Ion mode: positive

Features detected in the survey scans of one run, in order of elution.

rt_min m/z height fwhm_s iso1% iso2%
15.70 576.550 3.9e1 12 - -
15.70 635.642 2.4e1 5 - -
15.70 638.665 2.4e1 6 - -
15.70 586.527 1.9e1 6 - -
15.70 113.520 9.1e0 4 - -
15.70 170.098 9.1e0 6 - -
15.71 526.532 2.5e1 7 - -
15.71 115.964 2.5e1 10 - -
15.71 650.642 2.5e1 4 - -
15.71 567.565 2.2e1 9 - -
15.71 605.563 2.2e1 3 - -
15.71 826.525 1.7e1 7 - -
15.72 764.436 3.6e1 3 - -
15.72 540.546 3.4e1 10 - -
15.72 138.977 2.1e1 4 - -
15.72 525.526 2.1e1 5 - -
15.72 772.522 1.6e1 4 - -
15.72 113.968 7.1e0 3 - -
15.73 522.503 3.2e1 6 - -
15.73 579.567 3.1e1 3 - -
15.73 871.503 2.6e1 7 - -
15.74 562.536 4.4e1 9 - -
15.74 622.624 3.7e1 18 - -
15.74 536.517 3.3e1 8 - -
15.74 555.567 3.0e1 2 - -
15.74 137.966 9.1e0 6 - -
15.74 105.951 8.1e0 2 - -
15.75 676.665 2.4e1 8 - -
15.75 560.513 2.3e1 6 - -
15.75 644.616 2.1e1 4 - -
15.75 165.989 1.8e1 6 - -
15.75 647.629 1.7e1 4 - -
15.75 656.609 1.6e1 4 - -
15.75 1105.501 1.1e1 7 - -
15.75 223.993 3.9e1 5 - -
15.75 524.523 3.3e1 10 - -
15.75 619.604 2.5e1 5 - -
15.76 548.521 4.3e1 8 - -
15.76 245.879 2.6e1 4 - -
15.76 496.482 2.5e1 4 - -
15.76 715.180 2.4e1 3 - -
15.76 623.615 1.5e1 3 - -
15.76 928.263 1.3e1 4 - -
15.77 678.675 2.3e1 3 - -
15.77 935.647 1.7e1 3 - -
15.78 102.129 2.3e1 17 - -
15.78 539.542 2.2e1 9 - -
15.78 692.691 1.5e1 5 - -
15.79 397.220 3.1e1 4 - -
15.79 605.570 2.9e1 5 - -
15.79 674.659 2.8e1 3 - -
15.79 690.674 2.1e1 5 - -
15.79 542.551 1.5e1 5 - -
15.80 568.575 3.5e1 4 - -
15.80 245.885 2.9e1 4 - -
15.80 603.560 2.9e1 6 - -
15.80 101.505 1.8e1 6 - -
15.80 535.497 1.6e1 5 - -
15.80 509.481 1.2e1 6 - -
15.80 616.578 3.2e1 4 - -
15.80 751.507 1.0e1 6 - -
15.81 100.012 3.4e1 17 - -
15.81 610.622 2.8e1 3 - -
15.81 546.508 2.3e1 4 - -
15.81 570.591 2.1e1 4 - -
15.81 149.021 1.6e1 7 - -
15.81 407.328 1.2e1 4 - -
15.82 645.615 1.9e1 8 - -
15.82 397.212 1.8e1 3 - -
15.82 653.688 1.1e1 5 - -
15.83 628.585 2.3e1 5 - -
15.84 714.677 2.0e1 3 - -
15.84 563.530 2.0e1 4 - -
15.84 680.713 1.9e1 3 - -
15.84 273.164 1.5e1 5 - -
15.85 550.531 4.1e1 18 - -
15.85 554.560 4.0e1 30 - -
15.85 522.491 2.6e1 5 - -
15.85 619.610 2.1e1 4 - -
15.85 586.528 2.0e1 7 - -
15.85 658.636 1.9e1 4 - -
15.85 707.494 1.4e1 4 - -
15.85 301.144 1.3e1 4 - -
15.85 682.615 1.3e1 5 - -
15.86 537.515 2.0e1 6 - -
15.86 498.503 2.0e1 4 - -
15.86 670.633 2.0e1 4 - -
15.86 101.009 1.5e1 7 - -
15.86 610.629 3.5e1 7 - -
15.86 145.953 3.1e1 4 - -
15.86 595.601 2.8e1 4 - -
15.86 656.619 2.0e1 4 - -
15.86 617.576 1.8e1 4 - -
15.86 149.021 1.6e1 7 - -
15.86 518.500 1.1e1 5 - -
15.86 142.095 9.1e0 4 - -
15.87 553.552 2.3e1 4 - -
15.87 525.508 2.0e1 5 - -
15.87 649.639 1.9e1 4 - -
15.87 513.525 1.1e1 7 - -
15.88 638.643 3.5e1 6 - -
15.88 540.545 3.5e1 11 - -
15.88 605.585 2.9e1 6 - -
15.88 182.191 2.2e1 13 - -
15.88 115.965 1.5e1 5 - -
15.88 485.349 9.1e0 4 - -
15.89 576.549 4.2e1 8 - -
15.89 484.499 1.3e1 3 - -
15.89 492.458 9.1e0 2 - -
15.90 284.916 2.6e1 8 - -
15.90 555.572 1.9e1 4 - -
15.90 115.970 1.8e1 5 - -
15.90 715.197 1.7e1 4 - -
15.90 494.819 9.1e0 5 - -
15.91 630.587 3.6e1 14 - -
15.91 548.513 3.5e1 10 - -
15.91 623.616 2.4e1 4 - -
15.91 537.507 2.3e1 7 - -
15.91 535.506 1.6e1 6 - -
15.91 624.640 3.4e1 8 - -
15.91 562.529 3.3e1 7 - -
15.91 574.528 3.0e1 6 - -
15.91 642.592 2.5e1 9 - -
15.91 534.500 2.5e1 11 - -
15.91 694.623 9.1e0 5 - -
15.92 636.644 4.1e1 9 - -
15.92 621.615 2.4e1 4 - -
15.92 658.626 2.1e1 6 - -
15.92 647.633 1.8e1 6 - -
15.92 677.685 1.0e1 7 - -
15.93 595.588 2.8e1 4 - -
15.94 552.549 4.3e1 7 - -
15.94 565.555 2.8e1 3 - -
15.94 498.504 2.2e1 3 - -
15.94 598.632 1.3e1 6 - -
15.95 628.594 2.8e1 8 - -
15.95 560.522 2.3e1 4 - -
15.95 649.635 2.1e1 7 - -
15.95 103.960 1.9e1 15 - -
15.96 579.559 3.7e1 10 - -
15.96 146.986 3.6e1 8 - -
15.96 591.549 3.0e1 9 - -
15.96 521.490 1.3e1 4 - -
15.97 622.633 4.4e1 3 - -
15.97 632.600 3.6e1 8 - -
15.97 607.597 3.2e1 8 - -
15.97 523.505 1.6e1 6 - -
15.97 101.507 1.6e1 4 - -
15.97 704.711 1.6e1 5 - -
15.97 511.506 1.6e1 6 - -
15.97 407.332 1.0e1 6 - -
15.97 101.008 1.0e1 4 - -
15.97 110.021 8.1e0 5 - -
15.97 577.556 2.3e1 5 - -
15.97 668.624 1.5e1 5 - -
15.97 813.164 8.1e0 6 - -
15.98 715.190 2.3e1 6 - -
15.98 182.196 2.0e1 4 - -
15.98 496.491 1.7e1 3 - -
15.98 696.657 1.7e1 10 - -
15.99 524.512 3.8e1 8 - -
15.99 101.010 1.4e1 20 - -
15.99 559.491 1.2e1 6 - -
16.00 526.542 2.7e1 4 - -
16.00 560.507 2.6e1 3 - -
16.01 367.285 4.4e1 3 - -
16.01 608.609 4.1e1 5 - -
16.01 616.583 3.2e1 6 - -
16.01 672.643 2.0e1 4 - -
16.01 142.994 1.9e1 9 - -
16.01 673.635 1.7e1 5 - -
16.01 443.329 1.5e1 5 - -
16.01 183.966 5.3e0 3 - -
16.02 141.984 3.3e1 5 - -
16.02 676.677 2.9e1 6 - -
16.02 597.606 2.9e1 6 - -
16.02 588.553 2.7e1 5 - -
16.02 551.536 2.6e1 9 - -
16.02 534.491 2.2e1 5 - -
16.02 293.287 2.2e1 3 - -
16.02 625.649 1.9e1 5 - -
16.02 105.951 1.0e1 4 - -
16.02 223.985 3.9e1 7 - -
16.02 692.694 1.7e1 5 - -
16.02 657.622 1.5e1 11 - -
16.02 170.101 1.5e1 7 - -
16.02 720.716 9.1e0 7 - -
16.03 593.578 3.3e1 15 - -
16.03 574.526 3.0e1 4 - -
16.03 595.604 2.8e1 6 - -
16.03 660.630 2.8e1 6 - -
16.03 575.517 2.0e1 3 - -
16.03 228.194 1.0e1 10 - -
16.03 171.151 1.0e1 10 - -
16.04 536.516 3.9e1 4 - -
16.04 634.628 3.5e1 7 - -
16.04 602.550 2.8e1 4 - -
16.04 512.523 2.4e1 5 - -
16.04 612.626 1.8e1 4 - -
16.05 553.552 2.7e1 11 - -
16.05 932.628 2.5e1 6 - -
16.05 141.962 1.9e1 5 - -
16.05 528.540 1.1e1 3 - -
16.06 586.516 1.8e1 5 - -
16.06 583.594 1.5e1 5 - -
16.06 114.015 1.1e1 12 - -
16.07 622.633 4.4e1 6 63 -
16.07 182.966 3.8e1 5 - -
16.07 638.649 3.4e1 3 - -
16.07 182.190 2.6e1 3 - -
16.07 600.546 2.6e1 7 - -
16.07 535.510 1.9e1 6 - -
16.08 339.352 2.2e1 3 - -
16.08 546.501 2.0e1 6 - -
16.08 138.978 1.2e1 4 - -
16.08 137.966 5.2e0 5 - -
16.08 536.526 3.1e1 6 - -
16.08 565.553 2.6e1 4 - -
16.08 617.587 2.4e1 9 - -
16.08 186.983 2.1e1 5 - -
16.08 573.519 1.8e1 5 - -
16.08 496.470 1.7e1 3 - -
16.08 112.088 1.6e1 15 - -
16.09 554.568 4.1e1 5 - -
16.09 590.563 3.7e1 5 - -
16.09 674.647 2.8e1 20 - -
16.09 534.502 2.6e1 11 - -
16.09 587.530 1.7e1 3 - -
16.09 694.662 1.3e1 3 - -
16.09 385.236 1.1e1 4 - -
16.10 568.580 4.4e1 10 42 -
16.10 636.634 3.7e1 4 - -
16.10 648.639 3.5e1 24 - -
16.10 510.496 2.9e1 5 - -
16.10 609.623 2.2e1 3 - -
16.10 684.625 2.2e1 6 - -
16.10 157.086 1.3e1 6 - -
16.10 529.525 7.1e0 5 - -
16.11 146.985 3.6e1 9 - -
16.11 632.621 3.0e1 6 - -
16.11 932.647 2.7e1 5 - -
16.11 522.498 2.6e1 7 - -
16.12 143.962 4.4e1 11 - -
16.12 526.532 3.5e1 4 - -
16.12 140.999 3.2e1 8 - -
16.12 666.701 1.9e1 4 - -
16.12 563.527 1.9e1 6 - -
16.12 365.100 1.7e1 3 - -
16.12 217.106 1.5e1 6 - -
16.12 532.487 1.4e1 3 - -
16.12 110.017 1.0e1 2 - -
16.12 716.702 1.0e1 4 - -
16.12 449.378 7.1e0 4 - -
16.13 605.581 2.9e1 6 - -
16.13 574.527 2.4e1 3 - -
16.13 660.650 2.5e1 5 - -
16.13 577.535 2.3e1 6 - -
16.13 700.666 1.5e1 4 - -
16.13 654.582 1.5e1 4 - -
16.13 284.301 1.3e1 3 - -
16.13 147.933 7.1e0 6 - -
16.14 620.622 4.2e1 4 - -
16.14 562.538 3.8e1 3 - -
16.14 602.559 3.5e1 8 - -
16.14 593.586 2.9e1 9 - -
16.14 273.167 2.8e1 6 - -
16.14 637.628 2.1e1 3 - -
16.14 100.011 1.7e1 6 - -
16.14 928.270 1.6e1 4 - -
16.14 583.585 1.5e1 7 - -
16.14 730.713 1.1e1 4 - -
16.14 115.966 1.1e1 4 - -
16.15 607.600 3.2e1 9 - -
16.15 595.599 3.1e1 3 - -
16.15 674.657 3.1e1 4 - -
16.15 645.599 1.9e1 4 - -
16.15 587.516 1.7e1 3 - -
16.15 532.500 1.5e1 7 - -
16.15 171.148 8.1e0 5 - -
16.16 550.530 3.6e1 8 - -
16.16 182.187 2.2e1 4 - -
16.16 601.543 1.9e1 5 - -
16.17 554.558 3.7e1 6 - -
16.17 243.888 3.2e1 8 - -
16.17 565.551 2.2e1 3 - -
16.17 391.285 1.4e1 5 - -
16.18 319.303 3.8e1 4 - -
16.18 339.351 2.3e1 3 - -
16.19 560.508 2.8e1 4 - -
16.19 103.958 2.7e1 14 - -
16.19 575.516 2.5e1 3 - -
16.19 551.530 2.5e1 9 - -
16.19 484.482 2.3e1 4 - -
16.19 563.537 2.0e1 2 - -
16.19 526.431 1.0e1 4 - -
16.19 596.607 4.4e1 14 - -
16.19 574.523 2.6e1 4 - -
16.19 726.670 1.2e1 5 - -
16.20 608.602 4.0e1 7 - -
16.20 595.589 3.1e1 4 - -
16.20 186.980 2.3e1 8 - -
16.20 145.957 1.9e1 13 - -
16.20 498.499 1.8e1 8 - -
16.21 578.564 4.3e1 3 - -
16.21 662.642 3.2e1 5 - -
16.21 533.490 1.7e1 5 - -
16.21 101.509 9.1e0 6 - -
16.21 138.976 6.1e0 5 - -
16.22 632.604 3.7e1 13 - -
16.22 273.171 3.0e1 4 - -
16.22 538.533 3.0e1 2 - -
16.22 662.667 3.0e1 7 - -
16.22 223.988 2.7e1 5 - -
16.22 548.516 2.7e1 5 - -
16.22 142.996 1.9e1 4 - -
16.22 661.616 1.7e1 5 - -
16.22 639.650 1.4e1 4 - -
16.23 184.990 3.9e1 6 - -
16.23 579.566 2.8e1 6 - -
16.23 635.634 2.5e1 3 - -
16.23 142.992 1.2e1 4 - -
16.23 149.025 9.1e0 4 - -
16.23 468.443 7.1e0 5 - -
16.24 580.588 4.3e1 6 - -
16.24 605.573 2.9e1 4 - -
16.24 664.659 2.6e1 5 - -
16.24 182.961 2.2e1 3 - -
16.24 928.264 1.4e1 3 - -
16.24 497.498 1.0e1 8 - -
16.24 569.578 2.0e1 3 - -
16.24 680.693 2.0e1 14 - -
16.24 170.097 1.7e1 3 - -
16.24 496.498 1.3e1 4 - -
16.24 507.479 1.2e1 4 - -
16.25 588.547 3.1e1 8 - -
16.25 514.527 1.1e1 5 - -
16.26 143.965 3.5e1 4 - -
16.26 111.520 2.7e1 14 - -
16.26 484.463 1.6e1 6 - -
16.27 562.538 3.1e1 5 - -
16.27 553.541 2.2e1 9 - -
16.27 560.519 2.1e1 9 - -
16.27 715.200 1.8e1 3 - -
16.27 112.087 1.5e1 6 - -
16.27 158.966 7.1e0 4 - -
16.28 618.599 4.1e1 8 - -
16.28 634.621 3.9e1 8 - -
16.28 103.960 3.0e1 9 - -
16.28 527.476 2.5e1 4 - -
16.28 644.614 2.3e1 5 - -
16.28 223.990 2.1e1 4 - -
16.28 656.619 2.1e1 4 - -
16.28 685.645 9.1e0 3 - -
16.29 336.328 3.2e1 3 - -
16.29 616.571 3.1e1 9 - -
16.29 536.519 2.8e1 4 - -
16.29 524.508 2.7e1 3 - -
16.29 938.588 2.6e1 11 - -
16.29 182.964 2.5e1 9 - -
16.30 549.515 2.5e1 7 - -
16.30 525.511 2.5e1 11 - -
16.30 623.621 2.4e1 4 - -
16.30 510.490 2.2e1 5 - -
16.30 678.686 2.0e1 4 - -
16.30 927.239 1.9e1 3 - -
16.30 215.127 1.5e1 5 - -
16.30 100.959 9.1e0 7 - -
16.30 662.652 3.4e1 8 59 -
16.30 631.586 2.4e1 5 - -
16.30 716.695 1.6e1 5 - -
16.30 781.543 1.5e1 4 - -
16.30 546.484 1.5e1 9 - -
16.30 105.955 1.2e1 4 - -
16.30 124.085 8.1e0 6 - -
16.31 564.550 4.3e1 7 - -
16.31 780.556 3.2e1 11 - -
16.31 644.602 2.9e1 6 - -
16.31 576.546 2.7e1 3 - -
16.31 186.983 2.0e1 2 - -
16.31 932.634 1.9e1 3 - -
16.31 355.282 1.7e1 4 - -
16.31 653.663 1.7e1 5 - -
16.31 655.591 1.0e1 3 - -
16.32 610.626 4.0e1 7 - -
16.32 540.537 3.4e1 5 - -
16.32 554.578 3.0e1 6 - -
16.33 608.614 4.2e1 9 - -
16.33 552.554 3.9e1 4 - -
16.33 140.996 2.2e1 14 - -
16.33 136.021 1.6e1 3 - -
16.33 157.089 1.1e1 3 - -
16.34 223.993 2.0e1 5 - -
16.34 633.601 1.9e1 6 - -
16.34 170.096 1.7e1 6 - -
16.34 705.663 1.2e1 4 - -
16.34 457.332 1.2e1 7 - -
16.35 574.526 2.4e1 8 - -
16.35 661.643 2.0e1 4 - -
16.35 781.573 1.9e1 4 - -
16.35 539.540 1.7e1 7 - -
